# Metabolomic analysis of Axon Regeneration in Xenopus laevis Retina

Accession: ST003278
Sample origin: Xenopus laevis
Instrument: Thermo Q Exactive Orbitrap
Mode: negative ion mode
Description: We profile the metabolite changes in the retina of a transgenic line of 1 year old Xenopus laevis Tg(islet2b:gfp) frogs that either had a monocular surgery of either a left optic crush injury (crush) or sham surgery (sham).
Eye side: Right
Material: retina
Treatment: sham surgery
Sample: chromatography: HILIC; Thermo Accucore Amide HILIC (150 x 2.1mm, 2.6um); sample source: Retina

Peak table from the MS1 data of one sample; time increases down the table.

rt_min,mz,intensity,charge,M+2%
3.90,91.4909,9.8e4,-,-
3.90,127.0139,8.5e4,-,-
3.92,557.3213,1.5e5,-,-
3.92,542.3376,7.8e4,-,-
3.92,146.0450,7.6e4,-,-
3.92,151.0446,7.6e4,-,-
3.94,530.3024,1.9e5,-,-
3.94,122.0236,6.9e4,-,-
3.94,578.3021,6.2e4,-,-
3.94,175.0605,5.8e4,-,-
3.96,576.2866,1.1e5,-,-
3.96,605.3030,8.4e4,-,-
3.96,188.0153,7.8e4,-,-
3.96,167.8360,7.1e4,-,-
3.96,171.0654,6.5e4,-,-
3.97,101.0232,1.4e5,-,-
3.97,540.3211,6.4e4,-,-
3.97,133.0132,5.8e4,-,-
3.97,129.0295,5.3e4,-,-
3.99,82.9778,1.0e5,-,-
3.99,137.0446,6.8e4,-,-
3.99,311.9750,6.6e4,-,-
3.99,173.0812,6.4e4,-,-
4.01,186.0182,1.8e5,-,-
4.01,528.2866,1.7e5,1,47
4.01,161.0447,5.7e4,-,-
4.02,90.9793,2.6e5,-,-
4.02,166.8324,1.9e5,-,-
4.02,195.8056,1.8e5,-,-
4.02,68.0376,1.1e5,-,-
4.02,195.8046,7.9e4,-,-
4.02,531.3056,7.2e4,-,-
4.02,879.1742,6.5e4,-,-
4.04,117.0546,1.7e5,-,-
4.04,94.9893,1.7e5,-,-
4.04,90.9636,8.2e4,-,-
4.04,182.0219,7.7e4,-,-
4.04,174.0877,6.6e4,-,-
4.04,206.8398,5.2e4,-,-
4.06,81.9769,2.0e5,-,-
4.06,91.0949,1.0e5,-,-
4.06,87.7297,9.4e4,-,-
4.06,90.9254,7.1e4,-,-
4.06,91.0515,7.0e4,-,-
4.06,90.9229,6.0e4,-,-
4.08,156.0558,1.6e5,-,-
4.08,124.9903,1.5e5,-,-
4.08,158.9776,1.4e5,-,-
4.08,91.4908,1.4e5,-,-
4.08,105.9593,9.8e4,-,-
4.08,264.1356,9.2e4,-,-
4.08,172.8671,8.8e4,-,-
4.08,196.8422,8.0e4,-,-
4.09,149.0235,8.3e4,-,-
4.11,115.0138,5.7e4,-,-
4.11,145.0133,5.5e4,-,-
4.13,138.0187,9.1e4,-,-
4.13,297.8693,8.8e4,-,-
4.13,183.8339,6.3e4,-,-
4.15,91.0255,2.8e5,-,-
4.15,181.8368,1.3e5,-,-
4.15,114.9887,6.8e4,-,-
4.16,181.0807,1.0e5,-,-
4.18,126.9793,1.1e5,-,-
4.18,158.0814,1.0e5,-,-
4.18,87.7262,1.0e5,-,-
4.20,125.0233,2.6e5,-,-
4.20,90.9832,1.6e5,-,-
4.20,90.9523,1.2e5,-,-
4.20,211.8305,1.0e5,-,-
4.20,90.9711,7.4e4,-,-
4.20,182.8961,7.2e4,-,-
4.22,174.0450,1.5e5,-,-
4.22,143.0340,1.4e5,-,-
4.22,157.0498,8.7e4,-,-
4.22,157.8711,7.2e4,-,-
4.22,325.1846,6.0e4,-,-
4.23,92.9736,1.9e5,-,-
4.23,789.5442,1.3e5,-,-
4.23,134.0715,9.6e4,-,-
4.23,129.0295,7.1e4,-,-
4.23,287.1516,5.7e4,-,-
4.25,87.7260,1.3e5,-,-
4.25,155.8648,1.0e5,-,-
4.25,92.9268,9.2e4,-,-
4.25,137.0444,7.6e4,-,-
4.25,128.0172,7.0e4,-,-
4.25,122.0237,6.0e4,-,-
4.27,116.0206,6.8e4,-,-
4.27,142.8957,6.2e4,-,-
4.27,70.6098,3.5e4,-,-
4.29,121.0284,1.9e5,-,-
4.29,293.1146,1.6e5,-,-
4.29,125.8992,1.2e5,-,-
4.29,158.9777,1.2e5,-,-
4.29,87.7269,9.4e4,-,-
4.30,197.8024,1.9e5,-,-
4.30,94.0101,1.8e5,-,-
4.30,91.0720,1.8e5,-,-
4.30,288.0841,1.1e5,-,-
4.30,202.8021,1.0e5,-,-
4.30,129.0183,1.0e5,-,-
4.30,171.1020,7.0e4,-,-
4.30,194.0665,6.8e4,-,-
4.30,196.8422,6.4e4,-,-
4.32,116.0342,2.0e5,-,-
4.32,186.0710,1.0e5,-,-
4.32,176.0421,9.4e4,-,-
4.34,258.8190,1.2e5,-,-
4.34,261.8133,9.3e4,-,-
4.34,297.8693,8.6e4,-,-
4.34,137.0234,8.5e4,-,-
4.34,126.0298,6.4e4,-,-
4.36,126.9348,1.6e5,-,-
4.36,90.5181,1.2e5,-,-
4.36,125.8986,1.1e5,-,-
4.36,217.8653,9.4e4,-,-
4.36,87.7302,8.7e4,-,-
4.36,131.0703,8.4e4,-,-
4.36,391.1891,7.8e4,-,-
4.37,184.0740,2.7e5,-,-
4.37,91.0178,2.3e5,-,-
4.37,204.9437,1.9e5,-,-
4.37,256.8220,1.3e5,-,-
4.37,119.9928,7.1e4,-,-
4.37,344.9795,5.8e4,-,-
4.39,90.5177,1.2e5,-,-
4.39,789.5601,1.0e5,-,-
4.39,299.8663,7.6e4,-,-
4.41,162.8412,1.0e5,-,-
4.41,178.9767,1.0e5,-,-
4.41,194.9881,8.1e4,-,-
4.41,128.0343,7.6e4,-,-
4.41,73.9693,5.6e4,-,-
4.41,193.0348,4.6e4,-,-
4.43,102.0184,1.8e5,-,-
4.43,127.0390,1.4e5,-,-
4.43,87.7272,1.3e5,-,-
4.43,155.0341,6.6e4,-,-
4.44,161.8415,2.6e5,-,-
4.44,197.8025,1.9e5,-,-
4.44,159.8443,1.8e5,-,-
4.44,98.0235,1.5e5,-,-
4.44,192.0508,1.4e5,-,-
4.44,297.9592,1.2e5,-,-
4.44,83.0238,8.5e4,-,-
4.44,137.0905,6.2e4,-,-
4.46,164.1016,2.8e5,-,-
4.46,115.0390,2.7e5,-,-
4.46,121.0131,2.0e5,-,-
4.46,134.8936,2.0e5,-,-
4.46,133.0397,8.5e4,-,-
4.46,72.9918,8.1e4,-,-
4.46,147.0290,4.4e4,-,-
4.48,113.0233,1.6e5,-,-
4.48,159.0655,1.2e5,-,-
4.48,141.0548,8.0e4,-,-
4.48,879.1754,6.6e4,-,-
4.48,128.0172,6.3e4,-,-
4.48,267.8482,5.9e4,-,-
4.50,203.8440,1.7e5,-,-
4.50,161.0712,7.6e4,-,-
4.51,91.0208,1.9e5,-,-
4.51,91.0409,9.3e4,-,-
4.51,87.7220,7.3e4,-,-
4.55,145.9408,1.7e5,-,-
4.55,253.8269,1.4e5,-,-
4.55,179.8397,1.2e5,-,-
4.55,157.8622,9.2e4,-,-
4.55,174.0879,7.6e4,-,-
4.57,222.0801,1.5e5,-,-
4.57,203.9467,1.5e5,-,-
4.57,182.9880,6.3e4,-,-
4.58,195.8056,1.5e5,-,-
4.58,165.0004,1.2e5,-,-
4.58,209.0614,7.5e4,-,-
4.58,879.1749,7.2e4,-,-
4.60,87.7250,1.0e5,-,-
4.62,103.0389,8.7e4,-,-
4.64,119.0339,2.4e5,-,-
4.64,236.0959,2.2e5,-,-
4.64,499.7236,1.2e5,-,-
4.64,211.8305,9.6e4,-,-
4.64,125.8983,8.2e4,-,-
4.64,219.8451,7.1e4,-,-
4.65,172.0911,2.8e5,-,-
4.65,123.9010,2.6e5,-,-
4.65,250.1117,2.4e5,-,-
4.65,249.9419,2.0e5,-,-
4.65,156.0559,1.8e5,-,-
4.65,125.8992,1.2e5,-,-
4.65,789.5250,1.2e5,-,-
4.65,157.8713,1.1e5,-,-
4.65,299.8663,8.3e4,-,-
4.65,182.8961,7.7e4,-,-
4.65,87.7290,7.6e4,-,-
4.65,114.9887,4.9e4,-,-
4.67,197.8026,1.8e5,-,-
4.67,215.8682,1.7e5,-,-
4.67,177.8441,1.7e5,-,-
